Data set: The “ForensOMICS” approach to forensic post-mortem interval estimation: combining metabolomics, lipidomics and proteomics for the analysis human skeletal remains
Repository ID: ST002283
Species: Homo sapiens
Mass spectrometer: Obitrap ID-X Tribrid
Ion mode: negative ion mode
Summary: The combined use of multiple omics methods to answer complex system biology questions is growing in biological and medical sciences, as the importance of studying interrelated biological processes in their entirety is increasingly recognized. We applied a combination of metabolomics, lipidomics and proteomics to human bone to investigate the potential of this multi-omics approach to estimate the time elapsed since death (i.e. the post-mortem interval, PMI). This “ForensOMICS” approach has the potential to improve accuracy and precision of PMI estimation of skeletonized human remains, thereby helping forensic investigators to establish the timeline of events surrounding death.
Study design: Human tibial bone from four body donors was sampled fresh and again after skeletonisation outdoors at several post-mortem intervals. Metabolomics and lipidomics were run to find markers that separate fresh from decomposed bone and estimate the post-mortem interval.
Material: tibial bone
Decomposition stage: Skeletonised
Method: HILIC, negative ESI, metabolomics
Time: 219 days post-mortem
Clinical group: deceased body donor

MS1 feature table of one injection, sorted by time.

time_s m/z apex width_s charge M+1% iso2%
121 627.500 3.8e4 5 - - -
121 943.547 3.7e4 7 1 83 -
121 743.511 3.4e4 5 - - -
121 695.458 3.3e4 5 - - -
121 747.122 3.1e4 5 - - -
122 796.515 1.6e5 9 - - -
122 814.506 1.4e5 4 1 41 -
122 509.099 6.4e4 5 - - -
122 796.450 4.8e4 8 1 67 -
122 641.374 4.6e4 8 - - -
122 463.091 4.6e4 14 - - -
122 585.340 4.0e4 5 - - -
122 537.269 3.5e4 4 - - -
122 526.865 3.5e4 12 - - -
122 711.487 3.1e4 5 - - -
122 583.213 3.0e4 10 - - -
122 630.369 9.1e4 7 1 32 -
122 584.364 3.1e4 6 - - -
123 1122.720 1.6e5 3 1 44 24
123 365.144 1.5e5 5 1 20 22
123 1074.721 1.3e5 4 1 47 -
123 445.083 6.4e4 4 - - -
123 483.271 4.6e4 8 - - -
123 609.472 3.5e4 19 - - -
123 619.401 7.6e4 13 - - -
123 425.255 6.5e4 4 - - -
123 1040.738 3.8e4 2 - - -
123 683.420 3.6e4 5 - - -
123 582.047 3.5e4 5 - - -
123 631.999 3.2e4 4 - - -
123 659.432 2.7e4 7 - - -
124 381.245 6.3e4 7 - - -
124 581.047 5.5e4 13 - - -
124 892.502 4.4e4 12 - - -
124 484.308 3.3e4 9 - - -
124 445.294 2.8e4 14 - - -
124 829.415 2.8e4 6 - - -
125 475.268 1.2e5 6 1 30 -
125 1088.737 8.1e4 5 1 72 -
125 1102.751 7.4e4 5 1 54 -
125 867.531 7.0e4 5 1 69 -
125 715.436 6.4e4 5 1 40 -
125 1082.778 5.7e4 3 - - -
125 805.554 5.6e4 5 - - -
125 509.287 4.7e4 6 - - -
125 632.535 4.1e4 10 - - -
125 709.474 3.9e4 7 - - -
125 596.998 3.6e4 6 - - -
125 862.441 3.6e4 6 - - -
125 658.331 3.4e4 5 - - -
125 477.320 3.2e4 16 - - -
125 592.464 3.2e4 10 - - -
125 451.340 2.9e4 10 - - -
125 655.064 2.7e4 4 3 150 -
125 736.494 2.7e4 4 - - -
125 368.120 7.2e4 7 - - -
125 1054.751 7.2e4 5 1 75 -
125 928.445 5.3e4 4 - - -
125 629.515 5.2e4 13 1 64 -
125 669.431 5.1e4 4 - - -
125 745.618 4.4e4 11 1 58 -
125 703.570 3.1e4 8 - - -
125 864.440 3.1e4 5 - - -
125 509.176 3.1e4 8 - - -
126 613.109 6.6e4 4 1 56 -
126 363.219 6.0e4 6 - - -
126 940.502 4.6e4 6 - - -
126 642.004 4.4e4 4 - - -
126 690.426 4.3e4 6 - - -
126 571.206 4.0e4 9 - - -
126 888.545 3.9e4 6 - - -
126 707.181 3.5e4 4 - - -
126 705.409 3.5e4 7 - - -
126 553.124 2.8e4 7 - - -
126 1066.993 1.1e5 6 - - -
126 435.232 1.1e5 9 - - -
126 449.327 6.6e4 6 - - -
126 499.204 6.5e4 6 - - -
126 906.519 5.3e4 6 - - -
126 503.219 5.2e4 6 - - -
126 501.201 4.9e4 6 - - -
126 696.433 4.5e4 4 - - -
126 499.435 4.3e4 9 - - -
126 1020.764 3.6e4 4 - - -
126 369.299 3.2e4 8 - - -
127 833.547 1.2e5 6 - - -
127 631.531 8.1e4 9 - - -
127 1068.768 7.9e4 3 1 55 -
127 894.459 4.7e4 7 1 82 -
127 589.445 4.6e4 16 - - -
127 1034.780 4.2e4 6 1 67 -
127 912.520 3.6e4 5 - - -
127 827.447 3.0e4 6 - - -
127 1046.781 3.7e4 3 1 71 -
127 495.367 3.4e4 10 - - -
127 639.194 3.3e4 6 - - -
127 615.107 3.2e4 4 - - -
127 790.758 3.0e4 4 - - -
128 830.456 5.0e4 6 1 70 -
128 828.452 3.9e4 6 - - -
